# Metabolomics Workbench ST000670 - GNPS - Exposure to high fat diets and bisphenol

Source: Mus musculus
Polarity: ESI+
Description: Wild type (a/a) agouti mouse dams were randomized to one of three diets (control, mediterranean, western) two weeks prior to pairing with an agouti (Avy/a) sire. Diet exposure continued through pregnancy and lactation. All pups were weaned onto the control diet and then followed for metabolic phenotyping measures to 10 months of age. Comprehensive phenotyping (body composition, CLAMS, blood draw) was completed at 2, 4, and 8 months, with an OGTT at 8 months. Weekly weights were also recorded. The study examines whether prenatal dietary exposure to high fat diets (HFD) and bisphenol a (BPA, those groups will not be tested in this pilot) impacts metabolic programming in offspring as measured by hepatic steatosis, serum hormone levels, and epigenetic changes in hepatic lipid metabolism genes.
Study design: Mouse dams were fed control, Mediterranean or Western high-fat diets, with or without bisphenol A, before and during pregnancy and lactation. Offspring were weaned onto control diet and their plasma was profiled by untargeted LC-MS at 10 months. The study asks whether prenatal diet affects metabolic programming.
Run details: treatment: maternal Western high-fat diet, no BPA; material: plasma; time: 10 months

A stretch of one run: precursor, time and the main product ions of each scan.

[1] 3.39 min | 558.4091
{"masses": [184.0728, 185.0763, 499.3354, 535.3944, 553.4052, 558.4094],
 "heights": [1970, 424, 645, 1099, 10000, 2043]}

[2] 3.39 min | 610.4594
{"masses": [184.0722, 499.3345, 534.3906, 552.4001, 553.4052, 558.4088, 610.4556],
 "heights": [1265, 895, 492, 10000, 2747, 2057, 1381]}

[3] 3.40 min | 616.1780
{"masses": [498.1487, 534.3930, 552.4001, 553.4009, 557.1619, 558.4084, 610.4549, 616.1752],
 "heights": [139, 56, 1014, 68, 1212, 53, 98, 10000]}

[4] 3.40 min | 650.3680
{"masses": [557.1622, 616.1749, 650.3688],
 "heights": [1761, 10000, 2275]}

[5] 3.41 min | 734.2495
{"masses": [557.1622, 616.1753, 650.3694, 674.2266, 676.2332, 734.2522],
 "heights": [461, 10000, 1836, 1884, 519, 593]}

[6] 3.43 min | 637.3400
{"masses": [184.0729, 353.1866, 560.4077, 578.4180, 581.2789, 637.3356],
 "heights": [1428, 452, 934, 10000, 961, 7490]}

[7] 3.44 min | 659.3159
{"masses": [581.2787, 637.3105, 654.3364],
 "heights": [1057, 10000, 1213]}

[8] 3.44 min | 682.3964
{"masses": [353.1880, 581.2789, 637.3392, 659.2887, 677.2969],
 "heights": [638, 1532, 9551, 10000, 838]}

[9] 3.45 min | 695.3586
{"masses": [59.0623, 353.1868, 581.2808, 637.3405, 659.3035, 682.3599, 695.3600],
 "heights": [778, 177, 372, 2059, 444, 4265, 10000]}

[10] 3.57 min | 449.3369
{"masses": [59.0622, 149.0224, 167.0346, 279.1575, 391.2838, 413.2621, 436.3422, 449.3372],
 "heights": [10000, 3867, 667, 994, 5942, 2568, 7085, 4907]}

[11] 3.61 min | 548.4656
{"masses": [119.0850, 133.0644, 251.2002, 263.1272, 279.2320, 307.1183, 397.2009, 411.1791, 531.2743, 531.4388, 548.4666],
 "heights": [2871, 975, 1234, 432, 2107, 432, 1342, 519, 10000, 1515, 2452]}

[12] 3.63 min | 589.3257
{"masses": [59.0621, 251.2000, 263.1287, 279.2307, 307.1182, 397.2016, 411.1799, 531.2748, 531.4374, 548.3093, 548.3682, 548.4634, 548.4894, 589.3264],
 "heights": [1971, 144, 147, 427, 159, 232, 190, 3511, 596, 146, 392, 432, 213, 10000]}
